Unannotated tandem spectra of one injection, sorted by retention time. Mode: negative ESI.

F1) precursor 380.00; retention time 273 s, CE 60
380.25:2 378.24:49 373.90:1 312.20:2 312.17:18 311.20:14 311.17:100 243.20:1 174.96:23 162.95:1 146.06:2 115.42:2 115.40:2 105.74:2 101.49:1 93.48:2 78.96:23 77.26:1

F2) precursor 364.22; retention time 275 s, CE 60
364.22:100 349.17:46 307.12:73 297.15:14 158.98:8 146.05:5 115.40:5 105.73:4 101.45:4 93.47:4 78.96:40 77.25:4

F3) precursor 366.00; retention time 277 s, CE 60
366.24:39 364.23:27 350.17:5 349.17:59 308.13:4 308.12:7 307.12:100 297.24:2 297.15:7 146.05:2 133.07:1 115.42:1 115.40:2 105.74:1 101.45:1 93.47:1 78.96:22 77.26:1

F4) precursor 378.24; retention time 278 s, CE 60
378.24:100 376.22:3 311.17:57 233.02:3 231.02:3 174.96:13 168.99:6 146.07:3 146.04:4 146.02:2 115.42:3 115.40:4 115.38:3 105.73:4 104.95:4 101.46:3 93.48:3 93.47:3 93.46:3 78.96:44 77.26:3 77.24:3

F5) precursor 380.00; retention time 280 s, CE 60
380.26:7 378.24:55 373.87:2 312.17:16 311.20:3 311.17:100 174.96:26 146.08:2 146.04:2 146.01:2 115.41:2 115.39:2 115.38:2 105.73:3 105.71:1 101.47:1 93.47:2 93.46:2 78.96:26 77.25:2

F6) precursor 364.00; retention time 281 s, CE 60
364.22:42 349.17:63 321.28:3 319.26:3 307.12:100 297.23:4 297.15:9 158.98:6 146.05:3 115.42:2 115.40:4 115.38:2 105.74:3 101.46:2 93.49:2 93.47:3 93.46:2 78.96:18 77.26:2 77.25:2

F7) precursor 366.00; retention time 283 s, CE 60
366.24:16 364.23:14 350.17:5 349.17:58 321.28:2 308.13:4 308.12:6 307.12:100 297.24:2 297.15:5 146.05:2 115.42:1 115.39:2 105.74:2 101.45:1 93.47:1 78.96:10 77.25:1

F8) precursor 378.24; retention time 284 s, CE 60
378.24:100 376.23:5 311.17:95 233.02:5 231.02:4 174.96:59 168.99:14 146.07:4 146.04:7 146.01:4 115.41:5 115.39:7 115.37:4 105.75:4 105.73:7 104.95:7 101.48:4 93.48:4 93.47:6 78.96:43 77.26:4 77.25:5

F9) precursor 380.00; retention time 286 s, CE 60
380.26:16 378.24:61 312.17:18 311.17:100 244.96:3 242.94:3 174.96:62 146.05:5 115.42:3 115.39:5 115.37:3 105.75:3 105.74:4 93.48:3 93.47:3 78.96:34 77.26:3 77.25:3

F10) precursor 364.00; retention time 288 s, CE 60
364.22:24 362.24:2 349.17:57 321.28:5 319.26:6 307.12:100 297.24:3 297.15:7 295.23:4 158.98:5 146.04:2 115.40:2 115.38:2 105.73:2 78.96:10 77.23:1

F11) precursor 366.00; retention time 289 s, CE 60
366.27:1 366.24:10 364.23:9 350.17:5 349.17:58 321.28:3 308.12:7 307.12:100 297.15:4 146.04:1 133.07:1 115.39:1 105.73:1 78.96:6

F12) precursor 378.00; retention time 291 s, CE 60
378.24:84 333.28:7 311.17:100 231.02:7 174.96:83 168.99:7 146.08:7 146.05:11 115.42:8 115.40:12 115.38:7 105.74:11 104.95:12 101.48:7 101.45:7 93.49:8 93.47:10 93.46:6 78.96:35 77.26:8 77.25:9 77.24:7

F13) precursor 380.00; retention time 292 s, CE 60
380.26:12 378.24:50 373.90:3 312.17:15 311.17:100 244.96:5 242.94:4 174.96:83 146.05:6 146.02:4 115.42:5 115.40:6 115.39:4 105.74:6 101.46:4 93.47:4 78.96:26 77.26:4 77.25:4

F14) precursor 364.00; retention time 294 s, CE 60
364.22:9 349.17:62 347.26:2 321.28:11 319.26:2 307.12:100 303.27:2 297.24:3 297.15:3 158.98:2 146.08:2 115.43:1 115.41:2 105.75:1 93.49:1 78.96:4 77.26:1

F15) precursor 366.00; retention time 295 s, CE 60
366.27:2 366.24:5 364.22:5 350.17:4 349.17:59 347.26:1 322.28:2 321.28:7 308.13:3 308.12:5 307.12:100 297.24:1 297.15:3 133.07:1 78.96:4

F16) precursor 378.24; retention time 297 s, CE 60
378.24:100 375.25:12 373.93:10 333.28:19 311.17:66 301.25:16 233.02:9 231.02:10 174.96:83 168.99:15 146.07:16 115.43:10 115.41:15 115.40:10 105.75:15 104.95:28 101.46:10 93.50:9 93.48:13 78.96:52 77.26:10 66.05:9

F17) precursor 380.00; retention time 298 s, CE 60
380.26:8 378.24:38 373.94:4 333.28:4 312.17:17 311.17:100 244.96:5 174.96:92 146.07:8 115.43:6 115.41:8 115.40:5 105.75:7 101.48:4 101.47:5 93.49:6 78.96:17 77.27:5 77.26:5 66.05:4

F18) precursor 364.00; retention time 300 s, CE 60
364.22:11 349.17:60 321.28:7 307.12:100 297.24:4 297.15:5 158.98:5 146.11:1 146.07:2 115.44:2 115.42:2 115.40:2 105.75:2 101.47:1 93.49:2 93.47:2 78.96:4 77.28:1 77.27:1 77.26:1

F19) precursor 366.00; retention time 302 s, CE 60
366.24:3 364.23:3 350.17:4 349.17:59 321.28:2 308.13:3 308.12:6 307.12:100 297.24:1 297.15:3 133.07:1 78.96:2

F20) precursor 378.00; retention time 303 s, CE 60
378.30:15 378.24:100 375.25:21 373.94:15 333.28:22 301.25:35 168.99:22 146.07:27 115.43:15 115.41:14 115.41:23 115.40:17 112.99:16 105.75:27 105.73:14 104.95:40 93.50:15 93.49:16 93.48:16 78.96:40 77.26:16 66.05:14

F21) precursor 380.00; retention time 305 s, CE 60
378.24:20 373.92:4 347.26:4 333.23:8 312.17:17 311.17:92 303.27:6 174.96:100 146.07:8 146.03:4 115.43:6 115.41:7 115.39:6 105.75:7 105.73:4 101.49:4 101.46:4 93.50:4 93.48:5 78.96:9 77.27:5 77.26:5

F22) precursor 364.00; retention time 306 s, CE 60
364.28:3 364.22:27 349.17:63 321.28:4 307.12:100 297.15:14 226.97:3 158.98:27 146.09:4 146.06:7 115.43:5 115.41:6 115.39:4 105.74:6 105.73:3 101.50:4 101.48:3 93.48:5 92.93:3 78.96:10 77.27:4 77.26:4

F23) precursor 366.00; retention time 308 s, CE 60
366.24:3 366.21:1 364.28:1 364.22:3 350.17:5 349.17:60 321.28:2 308.13:4 308.12:6 307.12:100 297.15:6 146.06:1 133.07:1 115.43:1 115.41:2 105.74:1 102.96:2 93.48:1 92.93:2 78.96:2

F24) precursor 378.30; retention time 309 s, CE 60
378.30:100 375.25:58 373.92:20 301.25:32 146.06:43 115.41:39 105.75:40 101.48:22 100.00:18 93.48:30 78.96:28 77.25:29

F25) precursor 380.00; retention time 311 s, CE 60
378.30:19 378.24:10 377.24:8 373.90:4 312.17:4 311.17:88 303.27:4 242.94:5 174.96:100 146.05:6 115.42:4 115.40:7 115.38:4 105.74:6 101.46:4 93.49:4 93.48:4 93.46:4 78.96:5 77.26:4

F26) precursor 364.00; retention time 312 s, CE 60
364.28:61 364.22:79 323.26:23 279.27:23 226.97:16 158.98:100 146.06:12 146.06:21 115.42:14 115.41:13 115.40:22 115.38:14 105.74:19 101.47:15 93.47:17 78.96:28 77.26:14 77.25:16 77.24:15

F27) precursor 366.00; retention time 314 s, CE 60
366.24:8 364.28:5 364.22:10 350.17:6 349.17:57 308.13:5 308.12:9 307.12:100 299.26:7 297.15:15 146.06:4 115.43:3 115.41:5 105.74:4 102.96:5 101.46:3 93.48:4 92.93:7 78.96:6 77.26:3

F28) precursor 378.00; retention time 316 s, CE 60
378.30:100 378.24:80 373.92:23 190.78:22 146.09:25 146.06:47 146.03:29 115.43:35 115.41:50 115.38:33 105.75:43 105.73:23 104.95:27 101.49:27 101.46:32 93.50:27 93.48:40 93.46:26 86.39:24 77.27:31 77.26:37 77.25:30

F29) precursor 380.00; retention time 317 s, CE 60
378.30:57 378.24:38 377.28:12 373.90:11 311.17:100 174.96:69 146.09:11 146.05:19 115.42:13 115.40:19 115.38:12 105.74:18 101.48:10 101.46:11 100.00:9 93.49:11 93.47:14 93.46:10 78.96:11 77.26:12 77.25:14 77.24:10

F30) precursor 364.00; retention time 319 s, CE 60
364.28:14 364.22:82 349.17:48 307.12:69 297.15:69 226.97:19 159.98:14 158.98:100 146.08:16 146.06:26 146.04:14 115.43:20 115.41:25 115.39:16 105.75:26 105.73:15 102.96:20 93.48:18 93.46:14 92.93:27 78.96:31 77.25:15

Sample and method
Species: Homo sapiens
Acquired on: Thermo Scientific LTQ Orbitrap XL
Study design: Targeted metabolomics of serum from sepsis patients with direct (pulmonary) or indirect (extrapulmonary) ARDS and healthy non-ARDS controls. The study asks which metabolites and pathways distinguish ARDS from controls and direct from indirect ARDS.
Material: serum
Clinical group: sepsis-induced indirect ARDS
Method: S1P LC-MS/MS
Sample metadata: factor: eARDS
Project: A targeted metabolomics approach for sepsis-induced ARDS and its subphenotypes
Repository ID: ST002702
